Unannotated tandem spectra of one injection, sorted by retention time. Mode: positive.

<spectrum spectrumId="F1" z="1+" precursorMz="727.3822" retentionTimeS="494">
<mz>669.3300 634.6878 613.2665 557.2059 456.0340 453.0559 369.1823 162.1863</mz>
<intensity>100 5 81 14 5 4 36 4</intensity>
</spectrum>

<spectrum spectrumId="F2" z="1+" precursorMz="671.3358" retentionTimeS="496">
<mz>671.3381 615.2750 614.2717 559.2115 558.2093 557.2065 371.1879 370.1855 369.1823 315.1253 314.1233 313.1196 283.1090 181.0258</mz>
<intensity>56 100 70 46 46 10 44 86 56 10 25 24 10 23</intensity>
</spectrum>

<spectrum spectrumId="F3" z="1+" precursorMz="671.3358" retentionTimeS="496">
<mz>615.1483 614.3212 613.5996 559.1660 558.1685 371.1389 370.1444 369.1320</mz>
<intensity>77 100 21 5 7 3 7 5</intensity>
</spectrum>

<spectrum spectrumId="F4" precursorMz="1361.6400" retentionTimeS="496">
<mz>693.3253 692.3450 691.3484</mz>
<intensity>62 100 58</intensity>
</spectrum>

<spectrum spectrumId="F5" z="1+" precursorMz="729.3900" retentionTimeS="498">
<mz>671.3129 670.3252 669.3838</mz>
<intensity>41 100 17</intensity>
</spectrum>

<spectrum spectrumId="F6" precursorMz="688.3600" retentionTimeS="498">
<mz>626.3799 614.2198 613.2656 480.9159 415.4130 335.2426 310.3015 200.8171 196.8365 184.0732 183.8310 145.9464 130.0478 105.1029</mz>
<intensity>25 20 27 24 22 21 26 20 22 100 19 21 20 23</intensity>
</spectrum>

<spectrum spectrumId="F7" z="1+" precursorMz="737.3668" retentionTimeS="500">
<mz>669.3303 613.2676 557.2057 369.1820 313.1194 283.1087 245.0934 184.0729 181.0260</mz>
<intensity>93 100 31 53 10 4 2 2 5</intensity>
</spectrum>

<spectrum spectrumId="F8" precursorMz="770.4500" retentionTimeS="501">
<mz>752.0975 738.3683 734.5925 732.3799 727.6685 712.3323 711.3609 710.3330 695.4207 686.2748 685.2455 669.4023 610.3978 552.1705</mz>
<intensity>12 25 8 6 11 7 7 9 6 6 11 100 9 9</intensity>
</spectrum>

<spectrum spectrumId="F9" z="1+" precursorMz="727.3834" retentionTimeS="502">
<mz>723.7535 669.3305 613.2694 599.1354 587.6827 557.2042 541.3928 427.1877 405.6752 369.1819 206.7992 185.8400 160.8630 157.1004</mz>
<intensity>6 100 71 6 6 13 6 13 6 29 6 6 5 6</intensity>
</spectrum>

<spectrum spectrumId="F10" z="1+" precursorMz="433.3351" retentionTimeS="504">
<mz>373.3146 372.3086 223.1378 206.1110 205.1050 204.0987 192.0956 191.1116 164.1005 163.1166 163.0945 162.1104 134.0902 133.1081</mz>
<intensity>22 6 62 94 100 6 4 8 4 62 4 19 4 7</intensity>
</spectrum>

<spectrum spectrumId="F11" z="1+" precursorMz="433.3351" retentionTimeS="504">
<mz>415.3476 414.3232 401.2775 400.3068 373.2744 372.2632 223.1166 222.1051 206.0982 205.1019 163.0801 133.0503</mz>
<intensity>21 10 60 21 16 5 100 3 12 14 2 3</intensity>
</spectrum>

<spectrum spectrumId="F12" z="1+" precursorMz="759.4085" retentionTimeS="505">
<mz>701.3586 401.2083 371.1982 345.1444 301.1557 245.0937 241.0622 189.0309</mz>
<intensity>13 100 3 2 3 17 11 4</intensity>
</spectrum>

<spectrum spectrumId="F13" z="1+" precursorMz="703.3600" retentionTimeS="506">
<mz>403.2146 402.2122 401.2091 345.1464 302.1598 301.1564 247.0990 246.0970 245.0939 243.0677 242.0661 241.0627 190.0346 189.0312</mz>
<intensity>43 100 66 2 2 3 7 27 47 4 16 27 7 22</intensity>
</spectrum>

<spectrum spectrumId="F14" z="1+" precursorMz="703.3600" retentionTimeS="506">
<mz>647.2922 646.3260 402.9879 402.1511 401.4511 372.7648</mz>
<intensity>3 10 17 100 85 3</intensity>
</spectrum>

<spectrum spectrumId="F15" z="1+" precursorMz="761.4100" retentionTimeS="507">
<mz>703.3640 702.3585 695.3229 694.3123 693.3110 403.2143 402.2116 401.2080 372.1986 246.0958 245.0932 242.0639 241.0622 189.0294</mz>
<intensity>7 15 7 9 10 27 100 72 5 9 24 5 14 6</intensity>
</spectrum>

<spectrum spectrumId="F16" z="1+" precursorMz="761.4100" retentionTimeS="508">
<mz>703.2985 702.3710 701.5551</mz>
<intensity>29 100 13</intensity>
</spectrum>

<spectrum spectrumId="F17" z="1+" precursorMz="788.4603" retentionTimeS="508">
<mz>788.4582 701.3599 695.3127 684.6415 679.4669 401.2083 384.0600 345.1427 301.1553 245.0939 241.0623 189.0303</mz>
<intensity>3 8 3 2 2 100 2 2 2 22 12 6</intensity>
</spectrum>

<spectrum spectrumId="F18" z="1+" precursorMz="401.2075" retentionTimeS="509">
<mz>345.1368 301.1228 245.0835 241.1284 189.0479</mz>
<intensity>5 5 100 6 32</intensity>
</spectrum>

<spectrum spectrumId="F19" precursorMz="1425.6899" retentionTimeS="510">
<mz>725.2844 724.2982 723.3060</mz>
<intensity>63 100 66</intensity>
</spectrum>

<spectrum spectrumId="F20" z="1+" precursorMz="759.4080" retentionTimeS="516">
<mz>701.3571 401.2080 371.1976 345.1451 301.1571 245.0930 241.0623 189.0305</mz>
<intensity>13 100 4 2 3 18 11 4</intensity>
</spectrum>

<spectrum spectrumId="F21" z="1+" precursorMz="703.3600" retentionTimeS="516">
<mz>403.2141 402.2114 401.2083 372.2010 302.1594 301.1557 247.0987 246.0966 245.0934 243.0669 242.0656 241.0622 190.0342 189.0308</mz>
<intensity>47 100 68 2 3 3 7 28 49 4 17 29 7 23</intensity>
</spectrum>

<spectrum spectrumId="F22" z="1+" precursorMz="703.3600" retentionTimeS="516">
<mz>647.2332 646.2607 403.1201 402.1724 401.2562 372.1656 371.1575 246.0607 245.0737 241.0442 189.0061</mz>
<intensity>4 7 35 100 78 3 2 2 4 3 3</intensity>
</spectrum>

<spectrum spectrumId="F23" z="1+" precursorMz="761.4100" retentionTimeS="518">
<mz>702.3525 694.3242 693.3148 600.6873 403.2133 402.2118 401.2083 246.0962 245.0932 242.0657 241.0623 189.0300 184.0742 172.1812</mz>
<intensity>9 5 6 5 23 100 79 18 30 5 21 11 6 4</intensity>
</spectrum>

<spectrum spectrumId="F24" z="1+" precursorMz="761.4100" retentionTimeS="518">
<mz>703.3817 702.4334 701.6619</mz>
<intensity>47 100 15</intensity>
</spectrum>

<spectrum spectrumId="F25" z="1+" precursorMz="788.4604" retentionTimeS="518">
<mz>773.4537 701.3567 695.3073 669.0347 651.9272 422.4019 401.2083 303.6752 282.9348 245.0939 241.0617 234.2263 105.9012</mz>
<intensity>4 19 5 3 4 4 100 3 3 21 10 3 3</intensity>
</spectrum>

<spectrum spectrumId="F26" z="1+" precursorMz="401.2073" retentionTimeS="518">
<mz>345.1431 301.1656 245.0512 241.0667 189.0118</mz>
<intensity>5 5 100 6 31</intensity>
</spectrum>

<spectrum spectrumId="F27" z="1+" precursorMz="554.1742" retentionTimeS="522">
<mz>541.2635 470.0264 373.3316 358.1739 350.8373 330.8894 310.7796 282.3318 145.1059 145.0631 121.8427 94.0869</mz>
<intensity>82 90 78 100 81 78 82 83 86 87 69 88</intensity>
</spectrum>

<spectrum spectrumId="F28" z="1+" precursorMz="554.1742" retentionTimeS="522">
<mz>537.2637 536.2909 535.3154 519.0171 511.3814 509.6012 494.5698 493.4384 477.5283 469.6783 469.0343 371.1207 355.1948 229.0789</mz>
<intensity>40 22 7 10 4 3 5 12 3 3 3 100 3 5</intensity>
</spectrum>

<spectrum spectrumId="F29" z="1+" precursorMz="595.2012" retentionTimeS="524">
<mz>586.4908 585.8270 578.3886 577.4814 576.6961 559.2546 537.3941 535.2812 534.3804 524.2685 477.5134 435.2515 393.3869 184.0313</mz>
<intensity>6 8 8 100 41 25 29 31 7 8 23 7 11 31</intensity>
</spectrum>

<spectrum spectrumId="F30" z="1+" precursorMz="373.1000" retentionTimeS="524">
<mz>357.0674 341.0369 301.0566 287.0063 286.0093 285.0089 283.2648 283.0473 270.9721 268.9958 267.9994 266.9987 186.0586 149.0446</mz>
<intensity>100 4 4 75 13 18 4 10 3 77 10 18 4 5</intensity>
</spectrum>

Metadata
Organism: Homo sapiens
MS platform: LTQ Velos ETD
Clinical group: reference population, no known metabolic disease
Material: cerebrospinal fluid
Method: LC-MS/MS lipidomics, positive mode
Study: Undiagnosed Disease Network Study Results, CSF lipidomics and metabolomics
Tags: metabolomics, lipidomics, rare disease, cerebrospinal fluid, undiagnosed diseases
